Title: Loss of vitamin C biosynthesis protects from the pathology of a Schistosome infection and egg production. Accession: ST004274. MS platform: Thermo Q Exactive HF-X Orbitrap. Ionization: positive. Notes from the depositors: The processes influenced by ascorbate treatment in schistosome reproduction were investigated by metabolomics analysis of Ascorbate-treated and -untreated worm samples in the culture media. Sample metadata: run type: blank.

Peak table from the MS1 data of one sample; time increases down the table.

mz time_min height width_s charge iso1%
144.982 6.89 7.2e5 34 - -
304.898 6.89 6.0e4 23 - -
248.123 6.89 5.4e4 9 - -
112.050 6.89 3.7e4 25 - -
218.113 6.91 7.4e4 6 - -
388.126 6.91 5.9e4 15 - -
195.122 6.91 5.7e4 23 - -
115.094 6.91 3.5e4 12 - -
207.097 6.93 9.0e4 8 - -
120.065 6.95 4.9e5 5 - -
154.044 6.95 5.4e4 7 - -
207.124 6.95 4.1e4 22 - -
230.113 6.97 2.4e5 10 - -
146.980 6.97 2.3e5 43 - -
129.102 6.97 1.2e5 21 - -
175.107 6.97 9.7e4 8 - -
122.106 6.97 9.1e4 25 - -
127.050 6.97 8.7e4 13 - -
207.017 6.97 6.9e4 23 - -
159.076 6.97 6.9e4 16 - -
153.063 6.97 6.0e4 40 - -
92.070 6.97 5.2e4 17 - -
634.450 6.97 4.3e4 28 - -
118.094 6.97 4.1e4 31 - -
104.105 6.99 1.6e5 10 - -
205.068 6.99 1.1e5 13 - -
122.078 6.99 9.4e4 9 - -
118.084 6.99 8.6e4 20 - -
263.159 6.99 7.3e4 8 - -
177.087 6.99 6.1e4 8 - -
281.112 6.99 4.5e4 6 - -
338.883 7.01 7.5e4 35 - -
202.180 7.03 4.0e5 5 - -
261.087 7.03 3.4e5 5 - -
277.061 7.03 2.6e5 8 - -
430.242 7.03 2.2e5 7 - -
297.158 7.03 1.8e5 5 - -
122.056 7.03 1.3e5 29 - -
118.064 7.03 9.1e4 9 - -
105.070 7.03 6.7e4 8 - -
214.099 7.03 6.6e4 10 - -
170.128 7.03 5.2e4 23 - -
163.086 7.03 3.6e4 9 - -
304.299 7.03 3.5e4 31 - -
104.127 7.04 1.6e5 14 - -
104.088 7.04 1.5e5 15 - -
257.124 7.04 8.3e4 24 - -
289.088 7.04 5.9e4 17 - -
190.050 7.04 4.1e4 28 - -
71.060 7.04 3.6e4 31 - -
151.086 7.04 3.6e4 6 - -
166.053 7.06 1.3e6 7 1 5
105.110 7.06 1.1e6 17 1 4
194.102 7.06 3.1e5 16 - -
421.172 7.06 1.3e5 33 - -
212.099 7.06 8.9e4 14 - -
231.083 7.06 5.3e4 17 - -
695.355 7.06 5.2e4 31 - -
212.103 7.06 5.1e4 7 - -
164.091 7.06 4.4e4 22 - -
231.143 7.06 4.4e4 9 - -
149.026 7.06 3.8e4 8 - -
270.147 7.08 2.8e5 20 - -
188.035 7.08 2.0e5 7 - -
263.060 7.08 1.8e5 10 - -
227.113 7.08 1.0e5 13 - -
174.087 7.08 9.7e4 18 - -
204.009 7.08 8.5e4 10 - -
160.096 7.08 6.7e4 9 - -
212.037 7.08 5.8e4 24 - -
141.065 7.08 5.7e4 31 - -
198.097 7.08 4.6e4 7 - -
230.247 7.08 4.5e4 30 - -
168.076 7.08 4.5e4 5 - -
518.316 7.08 4.0e4 21 - -
356.068 7.08 3.8e4 24 - -
320.064 7.10 5.0e4 9 - -
275.102 7.10 4.7e4 5 - -
122.072 7.10 3.6e4 16 - -
116.070 7.12 8.8e5 30 - -
244.078 7.12 2.0e5 10 - -
383.114 7.12 1.1e5 8 - -
284.134 7.12 9.9e4 7 - -
212.101 7.12 9.4e4 16 - -
193.094 7.12 6.2e4 7 - -
94.065 7.12 5.8e4 25 - -
233.914 7.12 5.4e4 22 - -
76.076 7.12 4.1e4 38 - -
328.160 7.12 3.6e4 8 - -
171.112 7.14 1.4e6 14 - -
333.168 7.14 1.6e5 12 - -
189.073 7.14 1.4e5 12 - -
247.139 7.14 1.1e5 7 - -
406.201 7.14 5.8e4 8 - -
380.867 7.14 4.5e4 10 - -
95.077 7.14 3.9e4 21 - -
250.177 7.14 3.9e4 13 - -
150.112 7.16 1.2e5 20 - -
344.180 7.16 9.1e4 9 - -
322.909 7.16 5.5e4 36 - -
